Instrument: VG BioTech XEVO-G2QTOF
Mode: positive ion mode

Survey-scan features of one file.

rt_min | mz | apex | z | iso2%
4.99 | 607.285 | 3.0e2 | - | -
4.99 | 439.191 | 2.0e2 | - | -
4.99 | 796.358 | 1.8e2 | - | -
4.99 | 308.089 | 1.7e2 | - | -
4.99 | 187.060 | 1.7e2 | - | -
5.00 | 455.278 | 3.0e2 | - | -
5.00 | 309.221 | 2.8e2 | - | -
5.00 | 453.262 | 2.7e2 | 1 | -
5.00 | 459.300 | 2.6e2 | - | -
5.00 | 439.207 | 2.5e2 | - | -
5.00 | 328.234 | 1.9e2 | - | -
5.00 | 424.299 | 1.8e2 | - | -
5.01 | 839.327 | 3.1e2 | - | -
5.01 | 739.352 | 2.3e2 | - | -
5.01 | 171.152 | 1.6e2 | - | -
5.01 | 668.373 | 1.6e2 | - | -
5.01 | 205.074 | 1.3e2 | - | -
5.01 | 645.373 | 1.3e2 | - | -
5.02 | 549.221 | 1.8e2 | - | -
5.02 | 807.415 | 1.7e2 | - | -
5.02 | 409.268 | 1.5e2 | - | -
5.02 | 537.248 | 1.4e2 | - | -
5.03 | 509.173 | 1.3e2 | - | -
5.04 | 625.265 | 1.3e2 | - | -
5.05 | 199.986 | 1.7e2 | - | -
5.05 | 181.124 | 1.3e2 | - | -
5.05 | 592.294 | 2.6e2 | - | -
5.05 | 423.287 | 2.6e2 | - | -
5.05 | 647.310 | 2.1e2 | - | -
5.05 | 155.103 | 1.9e2 | - | -
5.05 | 553.246 | 1.6e2 | - | -
5.05 | 610.298 | 1.3e2 | - | -
5.05 | 608.298 | 2.7e2 | - | -
5.06 | 130.966 | 2.6e2 | - | -
5.06 | 171.147 | 2.5e2 | - | -
5.06 | 590.271 | 1.3e2 | - | -
5.06 | 139.112 | 1.6e2 | - | -
5.06 | 127.038 | 1.6e2 | - | -
5.06 | 796.351 | 1.6e2 | - | -
5.06 | 624.248 | 1.4e2 | - | -
5.06 | 370.666 | 1.4e2 | - | -
5.06 | 608.280 | 3.6e2 | 1 | -
5.06 | 128.952 | 1.7e2 | - | -
5.07 | 794.369 | 3.3e2 | - | -
5.07 | 740.346 | 2.2e2 | 1 | -
5.07 | 211.134 | 1.9e2 | - | -
5.08 | 551.224 | 4.0e2 | - | -
5.08 | 112.518 | 1.4e2 | - | -
5.08 | 569.231 | 1.2e2 | - | -
5.08 | 534.244 | 2.8e2 | - | -
5.08 | 569.238 | 2.4e2 | - | -
5.08 | 182.986 | 2.1e2 | - | -
5.08 | 209.154 | 1.9e2 | - | -
5.08 | 811.348 | 1.7e2 | - | -
5.08 | 453.257 | 1.6e2 | - | -
5.08 | 255.159 | 1.5e2 | - | -
5.09 | 128.950 | 3.9e2 | - | -
5.09 | 739.337 | 3.1e2 | - | -
5.09 | 381.141 | 1.9e2 | - | -
5.09 | 435.260 | 1.3e2 | - | -
5.09 | 169.123 | 1.4e2 | - | -
5.12 | 154.992 | 1.7e2 | - | -
5.12 | 184.984 | 2.6e2 | - | -
5.12 | 195.138 | 2.4e2 | - | -
5.12 | 147.929 | 1.4e2 | - | -
5.13 | 169.977 | 3.2e2 | - | -
5.13 | 225.149 | 2.1e2 | - | -
5.13 | 90.506 | 1.7e2 | - | -
5.13 | 112.020 | 2.2e2 | - | -
5.13 | 549.197 | 1.3e2 | - | -
5.13 | 153.126 | 1.9e2 | - | -
5.13 | 199.987 | 1.8e2 | - | -
5.14 | 423.291 | 3.6e2 | - | -
5.14 | 181.122 | 2.1e2 | - | -
5.14 | 149.933 | 1.4e2 | - | -
5.14 | 163.036 | 1.6e2 | - | -
5.14 | 171.995 | 2.0e2 | - | -
5.14 | 812.349 | 1.5e2 | - | -
5.14 | 439.279 | 1.4e2 | - | -
5.14 | 525.366 | 1.4e2 | - | -
5.14 | 193.121 | 1.3e2 | - | -
5.14 | 89.507 | 1.3e2 | - | -
5.15 | 345.297 | 2.1e2 | - | -
5.15 | 155.107 | 1.8e2 | - | -
5.15 | 373.165 | 3.4e2 | - | -
5.15 | 698.406 | 1.4e2 | - | -
5.15 | 254.145 | 2.1e2 | - | -
5.15 | 188.958 | 1.7e2 | - | -
5.15 | 365.132 | 1.6e2 | - | -
5.15 | 576.293 | 1.3e2 | - | -
5.15 | 812.388 | 1.2e2 | - | -
5.16 | 102.034 | 1.9e2 | - | -
5.16 | 130.966 | 3.7e2 | - | -
5.16 | 441.295 | 2.2e2 | - | -
5.16 | 812.370 | 2.1e2 | - | -
5.16 | 459.314 | 1.6e2 | - | -
5.16 | 149.932 | 1.5e2 | - | -
5.17 | 99.080 | 1.9e2 | - | -
5.17 | 163.040 | 1.7e2 | - | -
5.17 | 267.171 | 1.6e2 | - | -
5.17 | 765.352 | 1.4e2 | - | -
5.17 | 236.141 | 1.4e2 | - | -
5.17 | 147.932 | 1.5e2 | - | -
5.17 | 267.176 | 1.3e2 | - | -
5.17 | 211.132 | 1.8e2 | - | -
5.17 | 509.179 | 1.6e2 | - | -
5.17 | 130.051 | 1.4e2 | - | -
5.17 | 171.142 | 1.3e2 | - | -
5.17 | 314.137 | 2.5e2 | - | -
5.17 | 173.155 | 2.5e2 | - | -
5.17 | 139.987 | 1.9e2 | - | -
5.17 | 177.053 | 1.5e2 | - | -
5.18 | 572.282 | 2.4e2 | - | -
5.18 | 592.283 | 1.2e2 | - | -
5.18 | 169.969 | 2.3e2 | - | -
5.18 | 607.148 | 1.6e2 | - | -
5.18 | 125.097 | 1.4e2 | - | -
5.18 | 253.184 | 1.7e2 | - | -
5.18 | 184.986 | 1.7e2 | - | -
5.18 | 509.188 | 1.7e2 | - | -
5.18 | 149.932 | 1.6e2 | - | -
5.18 | 441.302 | 1.5e2 | - | -
5.18 | 753.325 | 1.4e2 | - | -
5.18 | 123.115 | 1.2e2 | - | -
5.19 | 209.156 | 2.2e2 | - | -
5.19 | 552.230 | 1.4e2 | - | -
5.19 | 365.130 | 1.3e2 | - | -
5.19 | 153.124 | 1.3e2 | - | -
5.19 | 225.144 | 2.6e2 | - | -
5.19 | 549.213 | 1.4e2 | - | -
5.19 | 171.147 | 1.9e2 | - | -
5.19 | 573.273 | 1.4e2 | - | -
5.20 | 190.955 | 1.8e2 | - | -
5.20 | 184.982 | 1.7e2 | - | -
5.20 | 130.971 | 1.4e2 | - | -
5.20 | 158.002 | 2.2e2 | - | -
5.20 | 536.233 | 1.9e2 | - | -
5.20 | 157.159 | 1.6e2 | - | -
5.20 | 193.119 | 1.4e2 | - | -
5.20 | 195.137 | 1.2e2 | - | -
5.20 | 102.033 | 1.3e2 | - | -
5.20 | 186.958 | 1.8e2 | - | -
5.20 | 437.273 | 1.5e2 | - | -
5.20 | 190.956 | 1.3e2 | - | -
5.21 | 211.128 | 1.5e2 | - | -
5.21 | 233.154 | 1.3e2 | - | -
5.21 | 463.206 | 1.6e2 | - | -
5.23 | 211.134 | 1.5e2 | - | -
5.23 | 182.987 | 1.5e2 | - | -
5.23 | 451.252 | 1.3e2 | - | -
5.24 | 123.080 | 3.3e2 | - | -
5.24 | 373.163 | 2.4e2 | - | -
5.24 | 487.265 | 1.8e2 | - | -
5.24 | 646.250 | 1.7e2 | - | -
5.24 | 269.123 | 1.7e2 | - | -
5.25 | 277.633 | 3.4e2 | - | -
5.27 | 308.093 | 1.9e2 | - | -
5.27 | 107.085 | 1.4e2 | - | -
5.27 | 115.075 | 1.4e2 | - | -
5.31 | 265.151 | 1.7e2 | - | -
5.31 | 89.507 | 1.5e2 | - | -
5.31 | 225.143 | 1.3e2 | - | -
5.31 | 415.645 | 1.2e2 | - | -
5.33 | 184.985 | 1.5e2 | - | -
5.34 | 720.345 | 2.2e2 | - | -
5.34 | 130.048 | 1.6e2 | - | -
5.34 | 128.947 | 1.6e2 | - | -
5.34 | 199.986 | 1.3e2 | - | -
5.35 | 549.211 | 1.8e2 | - | -
5.35 | 130.969 | 1.2e2 | - | -
5.36 | 123.081 | 3.4e2 | - | -
5.36 | 397.128 | 2.9e2 | - | -
5.37 | 552.233 | 3.1e2 | - | -
5.37 | 489.273 | 1.7e2 | - | -
5.38 | 504.285 | 2.2e2 | - | -
5.38 | 565.212 | 2.0e2 | - | -
5.38 | 217.085 | 1.6e2 | - | -
5.38 | 320.159 | 1.4e2 | - | -
5.39 | 740.323 | 3.3e2 | - | -
5.39 | 533.242 | 2.4e2 | - | -
5.40 | 584.233 | 3.3e2 | - | -
5.40 | 576.304 | 2.8e2 | - | -
5.43 | 610.313 | 2.8e2 | - | -
5.44 | 707.340 | 3.6e2 | - | -
5.44 | 611.307 | 1.9e2 | - | -
5.44 | 610.288 | 1.8e2 | - | -
5.45 | 796.343 | 1.8e2 | - | -
5.45 | 501.315 | 1.5e2 | - | -
5.45 | 424.293 | 3.2e2 | - | -
5.45 | 171.099 | 2.2e2 | - | -
5.45 | 422.205 | 1.6e2 | - | -
5.46 | 405.286 | 2.8e2 | - | -
5.46 | 485.249 | 2.0e2 | - | -
5.46 | 485.263 | 2.0e2 | - | -
5.46 | 155.105 | 1.8e2 | - | -
5.46 | 768.400 | 1.3e2 | - | -
5.46 | 487.196 | 2.1e2 | - | -
5.46 | 158.002 | 2.0e2 | - | -
5.46 | 576.295 | 1.7e2 | - | -
5.46 | 778.359 | 1.6e2 | - | -
